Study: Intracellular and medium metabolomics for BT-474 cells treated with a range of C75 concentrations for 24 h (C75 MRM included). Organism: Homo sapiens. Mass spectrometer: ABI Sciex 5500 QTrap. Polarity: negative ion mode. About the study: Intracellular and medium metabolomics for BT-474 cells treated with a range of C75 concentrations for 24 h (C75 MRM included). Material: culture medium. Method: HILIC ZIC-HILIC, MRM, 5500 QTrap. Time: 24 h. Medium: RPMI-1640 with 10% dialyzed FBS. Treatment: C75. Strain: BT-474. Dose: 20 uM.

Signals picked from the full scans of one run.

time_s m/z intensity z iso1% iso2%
395 88.040 9.1e6 - - -
395 78.960 1.1e3 - - -
397 78.960 7.7e2 - - -
399 115.004 2.5e6 - - -
399 408.011 2.4e2 - - -
400 87.009 1.1e4 - - -
406 78.960 5.0e2 - - -
411 73.033 1.2e5 - - -
412 99.009 1.7e4 - - -
415 79.957 1.4e3 - - -
419 408.011 9.9e1 - - -
420 78.960 7.7e2 - - -
426 408.011 9.9e1 - - -
429 115.004 4.3e4 - - -
430 120.012 9.0e6 - - -
430 74.007 3.5e6 - - -
440 115.004 7.6e4 - - -
446 115.004 3.9e5 - - -
446 71.014 1.5e5 - - -
446 71.014 4.1e4 - - -
448 78.960 1.7e3 - - -
452 78.960 1.6e3 - - -
453 78.960 1.6e3 - - -
474 78.960 1.9e3 - - -
474 408.011 2.0e2 - - -
485 78.960 1.9e3 - - -
486 78.960 1.7e3 - - -
492 78.960 1.8e3 - - -
497 78.960 1.7e3 - - -
500 173.009 4.9e3 - - -
501 111.009 4.2e4 - - -
534 78.960 1.4e3 - - -
538 87.009 1.9e3 - - -
538 111.009 2.4e5 - - -
549 78.960 1.7e3 - - -
549 78.960 1.7e3 - - -
550 408.011 9.9e1 - - -
551 173.009 3.0e4 - - -
554 78.960 1.6e3 - - -
577 78.960 1.1e3 - - -
781 131.083 1.1e7 - - -
781 156.078 1.1e6 - - -
